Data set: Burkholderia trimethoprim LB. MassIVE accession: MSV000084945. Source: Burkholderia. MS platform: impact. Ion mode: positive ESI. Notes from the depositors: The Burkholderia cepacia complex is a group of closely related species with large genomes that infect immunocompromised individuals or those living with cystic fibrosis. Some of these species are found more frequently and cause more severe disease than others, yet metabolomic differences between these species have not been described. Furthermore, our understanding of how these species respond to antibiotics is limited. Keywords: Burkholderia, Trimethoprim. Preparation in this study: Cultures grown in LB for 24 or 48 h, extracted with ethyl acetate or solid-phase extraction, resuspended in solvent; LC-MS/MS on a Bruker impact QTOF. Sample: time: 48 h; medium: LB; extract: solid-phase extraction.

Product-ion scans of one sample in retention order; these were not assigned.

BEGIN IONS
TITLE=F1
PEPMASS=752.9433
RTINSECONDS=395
70.0659 6
72.0813 2
183.1501 2
197.1283 2
211.1443 3
215.1386 3
229.1551 3
263.1398 27
264.1435 6
326.2084 4
360.1929 100
361.1971 20
362.1999 3
459.2604 3
752.9424 18
END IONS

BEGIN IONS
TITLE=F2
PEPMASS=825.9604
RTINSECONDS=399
70.0657 7
197.1293 7
199.1085 9
227.1032 32
229.1186 10
230.1142 23
247.1299 7
296.1981 17
331.1624 17
342.1828 6
344.1827 100
345.1863 18
395.2672 11
397.2468 6
455.2668 7
583.3267 23
584.3289 7
626.3541 10
707.4111 6
725.4208 47
726.4232 20
825.9604 61
END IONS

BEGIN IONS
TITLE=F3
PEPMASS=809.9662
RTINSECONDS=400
70.0657 7
72.0808 3
197.1287 3
215.1392 9
229.1557 9
244.1302 4
263.1404 23
264.1428 4
360.1930 100
361.1969 21
362.1984 3
459.2643 4
809.9649 24
END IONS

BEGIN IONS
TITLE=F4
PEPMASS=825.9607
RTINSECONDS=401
70.0659 6
197.1289 7
199.1083 11
227.1034 28
229.1185 8
230.1143 21
247.1292 6
296.1978 18
331.1617 17
344.1825 100
345.1857 15
395.2662 11
397.2463 6
455.2658 9
496.3146 6
583.3257 22
584.3294 8
626.3544 11
707.4108 8
725.4213 63
726.4236 24
825.9601 76
END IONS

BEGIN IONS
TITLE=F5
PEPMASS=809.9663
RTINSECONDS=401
70.0654 5
195.1139 2
197.1292 3
200.1392 4
215.1399 5
229.1555 6
244.1307 2
263.1389 21
264.1428 4
360.1928 100
361.1964 21
362.1980 3
459.2599 4
809.9666 20
END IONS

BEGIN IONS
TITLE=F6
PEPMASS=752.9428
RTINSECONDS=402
70.0656 5
72.0813 2
195.1135 2
211.1444 2
263.1398 27
264.1426 4
360.1927 100
361.1959 21
362.1981 3
459.2619 4
752.9438 10
END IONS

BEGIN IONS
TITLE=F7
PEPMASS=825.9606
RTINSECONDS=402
70.0653 6
197.1298 6
199.1081 13
227.1031 33
229.1192 8
230.1141 23
244.1301 5
247.1303 7
296.1975 19
331.1629 20
342.1833 8
344.1826 100
345.1859 18
395.2678 10
455.2672 8
583.3262 21
584.3311 7
626.3541 9
707.4125 6
725.4210 60
726.4244 21
825.9600 77
END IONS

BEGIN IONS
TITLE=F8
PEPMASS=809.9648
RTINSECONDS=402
70.0654 5
195.1139 2
197.1281 3
200.1400 3
215.1403 5
229.1559 5
244.1287 2
263.1395 21
264.1431 3
308.1985 2
360.1931 100
361.1966 21
362.2007 3
383.2282 2
459.2634 4
638.3495 2
809.9645 21
END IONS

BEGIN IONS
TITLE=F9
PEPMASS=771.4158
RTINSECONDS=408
70.0654 20
86.0970 4
183.1507 9
229.1550 10
230.1147 100
231.1183 12
337.2249 6
771.4153 33
END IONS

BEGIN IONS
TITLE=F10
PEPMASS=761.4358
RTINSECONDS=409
70.0659 33
86.0969 11
126.0561 7
183.1506 21
195.1136 6
211.1452 18
213.0879 7
229.1562 17
230.1144 100
231.1173 11
263.1405 32
308.1984 7
321.1591 7
360.1932 86
361.1975 17
527.2814 8
707.3901 9
752.9428 16
753.4427 19
753.9470 9
759.4358 7
761.4313 30
END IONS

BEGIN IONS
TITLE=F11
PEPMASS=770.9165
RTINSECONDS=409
70.0653 21
183.1502 6
211.1462 4
213.0870 6
229.1556 9
230.1141 100
231.1173 10
337.2257 5
770.9153 27
END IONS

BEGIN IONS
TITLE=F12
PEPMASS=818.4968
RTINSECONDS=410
70.0653 13
86.0977 4
183.1503 19
211.1448 19
229.1554 44
230.1153 7
230.1587 6
360.1935 10
365.2195 5
761.9518 6
762.4557 7
793.4293 6
818.4966 100
END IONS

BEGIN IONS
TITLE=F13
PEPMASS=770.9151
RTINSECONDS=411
70.0654 19
133.0618 5
183.1491 9
197.1290 5
213.0872 6
229.1560 11
230.1141 100
231.1164 12
337.2231 6
770.9151 35
END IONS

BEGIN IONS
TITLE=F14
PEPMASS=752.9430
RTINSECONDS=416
70.0656 5
72.0814 2
195.1134 2
211.1449 2
263.1396 29
264.1429 5
360.1926 100
361.1958 22
362.1992 3
459.2615 3
752.9437 11
END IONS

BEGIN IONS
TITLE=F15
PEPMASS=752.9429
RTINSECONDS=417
70.0656 6
72.0812 3
126.0556 2
211.1451 2
263.1399 30
264.1437 5
360.1930 100
361.1962 22
362.1995 2
459.2617 3
752.9433 11
END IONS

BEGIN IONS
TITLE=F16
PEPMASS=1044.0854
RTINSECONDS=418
70.0662 2
148.0610 3
245.1137 100
246.1168 13
342.1836 5
355.1634 6
356.1479 3
373.1732 6
455.2690 5
472.2913 3
486.2633 2
555.3307 2
583.3264 15
584.3303 4
827.4336 16
828.4323 8
829.4364 3
1044.0854 98
END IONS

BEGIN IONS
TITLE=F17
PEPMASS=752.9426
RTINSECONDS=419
70.0658 6
72.0811 4
126.0560 2
195.1134 2
211.1449 3
263.1396 29
264.1429 5
360.1927 100
361.1962 22
362.1986 3
459.2615 3
752.9439 13
END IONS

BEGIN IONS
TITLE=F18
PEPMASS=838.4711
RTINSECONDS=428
70.0656 9
86.0973 5
197.1282 7
229.1557 6
244.1310 13
245.1140 100
246.1174 12
342.1807 7
453.2477 6
530.2983 10
838.4702 51
END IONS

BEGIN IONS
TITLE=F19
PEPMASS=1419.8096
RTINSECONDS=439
245.1148 5
344.1830 100
345.1872 14
583.3289 7
926.5006 17
927.4995 10
1036.0973 56
1036.5985 71
1037.1013 39
1037.6021 19
1093.1179 41
1093.6195 50
1094.1199 33
1094.6205 13
1099.0977 7
1145.6919 8
END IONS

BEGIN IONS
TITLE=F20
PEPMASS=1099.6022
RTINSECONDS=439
227.1022 4
245.1139 81
246.1173 9
280.2034 5
342.1848 4
344.1835 12
365.2193 9
373.1729 7
455.2682 4
583.3270 15
594.3268 12
595.3290 4
827.4327 18
828.4363 8
1032.6113 4
1083.5521 6
1093.1145 5
1093.6232 5
1099.6027 100
END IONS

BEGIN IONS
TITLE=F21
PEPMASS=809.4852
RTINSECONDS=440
70.0658 7
120.0811 4
195.1139 4
245.1277 7
279.1727 4
342.1829 7
376.2235 11
473.2773 100
474.2809 27
572.3455 6
809.4856 42
END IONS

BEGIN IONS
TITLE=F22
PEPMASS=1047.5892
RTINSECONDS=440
70.0654 2
183.1494 4
211.1441 6
227.1038 4
245.1136 2
308.1994 2
342.1845 2
344.1826 39
345.1855 8
472.2442 3
583.3257 3
926.4985 4
927.5020 2
990.5484 5
991.0454 5
991.5522 4
1036.0986 15
1036.5994 23
1037.0994 19
1037.6014 7
1038.1025 4
1047.5892 100
END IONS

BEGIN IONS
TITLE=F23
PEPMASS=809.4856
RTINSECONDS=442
70.0655 6
72.0813 4
120.0816 5
183.1495 3
195.1138 3
197.1286 3
211.1453 4
217.1347 4
245.1284 8
279.1711 4
308.1994 3
342.1829 7
344.1837 3
360.1934 5
376.2251 14
377.2273 2
473.2778 100
474.2812 28
475.2816 4
572.3486 4
751.4402 2
809.4855 35
END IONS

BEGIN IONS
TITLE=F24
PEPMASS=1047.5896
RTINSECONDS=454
183.1495 4
211.1447 6
227.1035 6
344.1827 30
345.1853 5
990.5442 5
991.5503 4
1036.0972 12
1036.5988 21
1037.1003 14
1037.6001 7
1047.5894 100
END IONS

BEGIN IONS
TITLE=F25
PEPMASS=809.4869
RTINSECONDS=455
70.0655 6
72.0811 4
120.0809 4
126.0556 3
183.1496 3
195.1133 3
197.1288 2
211.1447 3
217.1341 3
245.1285 5
279.1716 3
342.1824 7
360.1923 5
376.2242 13
377.2285 3
473.2778 100
474.2807 27
475.2843 5
572.3474 4
751.4369 2
809.4843 28
END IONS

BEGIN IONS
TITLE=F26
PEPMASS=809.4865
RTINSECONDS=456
70.0656 6
72.0812 5
120.0814 4
126.0551 3
183.1500 2
195.1130 4
197.1293 3
211.1445 3
217.1336 4
245.1284 7
279.1715 4
308.1968 2
342.1818 8
360.1920 5
376.2242 13
377.2275 3
473.2772 100
474.2804 28
475.2838 5
572.3448 4
751.4374 3
809.4849 28
END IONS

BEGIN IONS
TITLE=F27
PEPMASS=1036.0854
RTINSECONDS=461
227.1022 13
245.1138 99
246.1171 12
342.1827 9
344.1825 64
345.1861 13
355.1637 6
356.1474 4
373.1728 8
409.2469 6
455.2657 8
583.3262 23
584.3289 7
638.3537 7
827.4324 18
828.4341 9
926.4998 10
927.5010 5
930.0150 5
930.5213 5
1032.6102 8
1036.0835 100
END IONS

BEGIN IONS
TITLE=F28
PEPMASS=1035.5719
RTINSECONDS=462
70.0652 4
227.1034 7
245.1138 100
246.1168 9
308.1963 5
342.1839 8
344.1828 41
345.1865 7
355.1624 4
373.1733 7
409.2452 5
455.2670 6
583.3263 20
584.3292 7
638.3555 6
827.4304 19
828.4351 8
926.4996 7
930.0231 6
1032.6083 10
1033.6182 6
1035.5742 98
END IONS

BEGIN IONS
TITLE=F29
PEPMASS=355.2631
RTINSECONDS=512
70.0658 9
81.0704 9
91.0542 7
93.0700 7
95.0860 11
105.0702 12
107.0858 18
116.0712 6
119.0857 17
133.1016 12
145.1019 15
147.1162 9
157.1013 7
158.0931 7
159.1182 10
161.1319 6
171.1165 7
173.1334 7
185.1324 9
213.1642 9
310.1004 7
355.2637 100
END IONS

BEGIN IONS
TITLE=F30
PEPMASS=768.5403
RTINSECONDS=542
376.2596 100
377.2632 21
393.2859 37
394.2889 8
395.2319 3
398.2417 58
582.8577 4
END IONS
